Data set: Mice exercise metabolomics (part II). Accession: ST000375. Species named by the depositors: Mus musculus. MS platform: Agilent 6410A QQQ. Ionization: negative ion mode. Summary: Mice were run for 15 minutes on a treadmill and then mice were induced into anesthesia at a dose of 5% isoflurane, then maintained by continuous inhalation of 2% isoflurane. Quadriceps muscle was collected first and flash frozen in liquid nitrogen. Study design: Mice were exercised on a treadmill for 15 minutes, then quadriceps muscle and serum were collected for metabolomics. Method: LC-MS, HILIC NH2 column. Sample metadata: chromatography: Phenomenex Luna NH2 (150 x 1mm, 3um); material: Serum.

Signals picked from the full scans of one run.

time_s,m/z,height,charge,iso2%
997,442.867,8.0e2,-,-
998,173.959,1.6e3,-,-
998,268.906,1.5e3,-,-
998,171.142,9.3e2,-,-
999,143.108,1.1e3,-,-
1000,314.910,1.4e3,-,-
1000,259.820,8.4e2,-,-
1001,257.930,1.0e3,-,-
1001,293.894,8.2e2,-,-
1002,176.048,1.4e3,-,-
1002,193.056,1.1e3,-,-
1002,274.054,8.1e2,-,-
1003,325.025,1.8e3,1,-
1003,461.274,1.3e3,-,-
1003,272.888,1.2e3,-,-
1003,227.205,8.4e2,-,-
1004,346.063,1.7e3,-,-
1004,143.112,1.0e3,-,-
1004,248.049,8.0e2,-,-
1005,982.997,2.3e3,1,-
1005,299.824,1.7e3,-,-
1005,1031.980,7.5e2,-,-
1006,297.826,2.2e3,-,-
1008,261.061,1.7e3,-,-
1008,444.240,8.7e2,-,-
1009,366.894,2.2e3,-,-
1009,470.256,7.6e2,-,-
1010,259.925,9.7e2,-,-
1011,121.031,2.0e3,-,-
1011,165.026,1.3e3,-,-
1011,311.914,1.2e3,-,-
1011,339.040,1.1e3,-,-
1012,256.238,1.1e3,-,-
1012,171.142,1.1e3,-,-
1012,177.042,8.9e2,-,-
1012,259.818,8.3e2,-,-
1013,635.359,1.4e3,-,-
1014,198.959,1.1e3,-,-
1014,332.920,8.8e2,-,-
1014,174.061,8.5e2,-,-
1014,346.877,7.3e2,-,-
1015,489.281,1.7e3,-,-
1015,335.906,1.2e3,-,-
1015,193.061,9.8e2,-,-
1015,250.986,9.5e2,-,-
1015,161.845,8.6e2,-,-
1015,519.278,7.4e2,-,-
1016,338.901,1.0e3,-,-
1016,155.949,8.9e2,-,-
1016,221.848,7.5e2,-,-
1017,330.924,1.9e3,-,-
1017,212.932,1.1e3,-,-
1017,263.060,7.2e2,-,-
1018,488.286,1.1e3,-,-
1018,274.881,1.1e3,-,-
1018,352.861,8.3e2,-,-
1019,160.848,2.0e3,-,-
1019,365.892,1.1e3,-,-
1019,257.931,9.8e2,-,-
1020,444.242,8.4e2,-,-
1020,515.281,8.1e2,-,-
1020,159.848,7.3e2,-,-
1021,314.909,1.6e3,-,-
1021,112.940,1.3e3,-,-
1021,257.925,1.1e3,-,-
1021,208.073,9.7e2,-,-
1021,505.275,7.4e2,-,-
1022,209.938,2.2e3,-,-
1022,370.869,1.1e3,-,-
1022,449.292,7.8e2,-,-
1023,330.928,2.1e3,-,-
1023,297.829,1.7e3,-,-
1024,193.057,1.0e3,-,-
1024,248.047,9.1e2,-,-
1025,173.963,1.7e3,-,-
1025,177.045,7.4e2,-,-
1026,311.910,1.4e3,-,-
1026,211.935,1.2e3,-,-
1026,235.184,9.2e2,-,-
1026,198.958,8.5e2,-,-
1027,285.105,1.4e3,-,-
1028,257.824,2.1e3,-,-
1028,199.174,7.8e2,-,-
1029,162.841,2.1e3,-,-
1030,214.920,1.7e3,-,-
1030,332.923,1.0e3,-,-
1030,274.887,9.2e2,-,-
1030,171.144,8.0e2,-,-
1031,194.913,1.9e3,-,-
1031,174.957,1.9e3,-,-
1031,219.850,1.7e3,-,-
1031,198.961,7.3e2,-,-
1033,162.844,2.2e3,-,-
1033,143.111,1.1e3,-,-
1033,195.040,8.3e2,-,-
1033,133.010,7.5e2,-,-
1034,370.874,9.0e2,-,-
1034,260.920,9.0e2,-,-
1034,505.282,8.9e2,-,-
1035,332.920,9.5e2,-,-
1036,433.298,1.6e3,-,-
1036,440.879,7.7e2,-,-
1037,365.890,9.3e2,-,-
1037,338.896,8.9e2,-,-
1038,194.909,2.0e3,-,-
1038,274.883,1.0e3,-,-
1038,293.890,9.0e2,-,-
1039,327.022,8.3e2,-,-
1040,132.872,8.3e2,-,-
1040,134.867,7.8e2,-,-
1041,325.021,1.7e3,-,-
1041,440.874,8.9e2,-,-
1041,270.937,8.6e2,-,-
1041,705.992,7.5e2,-,-
1042,162.842,2.1e3,-,-
1042,199.809,1.6e3,-,-
1042,268.905,1.3e3,-,-
1042,501.270,1.3e3,-,-
1042,221.846,1.2e3,-,-
1042,444.243,9.0e2,-,-
1042,352.861,8.5e2,-,-
1042,121.032,8.1e2,-,-
1042,259.926,7.6e2,-,-
1043,214.917,1.9e3,-,-
1043,311.910,1.3e3,-,-
1043,248.048,1.0e3,-,-
1043,260.919,7.4e2,-,-
1044,160.845,2.2e3,-,-
1044,173.961,1.5e3,-,-
1044,332.919,1.0e3,-,-
1045,157.126,1.7e3,-,-
1045,806.991,1.0e3,-,-
1045,161.845,8.6e2,-,-
1045,293.894,7.4e2,-,-
1046,635.359,1.3e3,-,-
1046,449.288,7.8e2,-,-
1046,159.850,7.6e2,-,-
1047,134.895,2.0e3,-,-
1047,219.849,1.8e3,-,-
1047,289.912,1.4e3,-,-
1047,285.103,1.2e3,-,-
1047,250.983,1.1e3,-,-
1047,276.935,7.3e2,-,-
1048,463.267,7.3e2,-,-
1048,212.936,7.2e2,-,-
1049,339.038,1.2e3,-,-
1050,159.848,9.4e2,-,-
1050,259.922,9.4e2,-,-
1050,208.075,9.2e2,-,-
1051,256.240,1.0e3,-,-
1051,515.289,8.7e2,-,-
1051,259.823,7.9e2,-,-
1051,335.802,7.3e2,-,-
1053,115.080,1.1e3,-,-
1053,233.065,7.3e2,-,-
1054,370.870,1.1e3,-,-
1054,116.932,1.0e3,-,-
1054,293.893,8.2e2,-,-
1055,196.907,2.1e3,-,-
1055,136.894,1.8e3,-,-
1055,198.957,9.1e2,-,-
1055,135.897,8.1e2,-,-
1056,289.911,1.4e3,-,-
1056,257.928,1.3e3,-,-
1056,195.908,1.3e3,-,-
1056,313.910,1.0e3,-,-
1057,283.267,2.0e3,-,-
1057,489.280,1.6e3,1,-
1057,59.017,1.0e3,-,-
1057,193.060,8.7e2,-,-
1057,350.862,7.9e2,-,-
1057,504.285,7.8e2,-,-
1058,177.044,7.2e2,-,-
1059,174.964,1.6e3,-,-
1059,477.273,9.3e2,-,-
1059,505.280,9.0e2,-,-
1062,325.021,2.0e3,-,-
1062,157.125,1.9e3,-,-
1062,396.868,1.6e3,-,-
1062,314.910,1.4e3,-,-
1062,285.101,1.2e3,-,-
1062,259.821,8.2e2,-,-
1064,433.296,1.4e3,-,-
1064,211.935,1.2e3,-,-
1064,470.258,8.5e2,-,-
1064,132.869,7.5e2,-,-
1065,227.210,7.4e2,-,-
1066,285.105,1.2e3,-,-
1066,444.247,9.0e2,-,-
1066,637.353,7.5e2,-,-
1069,261.065,1.3e3,-,-
1069,268.909,1.2e3,-,-
1069,289.917,1.2e3,-,-
1069,257.933,1.1e3,-,-
1069,274.886,1.0e3,-,-
1069,327.023,9.9e2,-,-
1070,339.041,1.1e3,-,-
1070,161.850,7.9e2,-,-
1070,334.155,7.6e2,-,-
1070,505.275,7.5e2,-,-
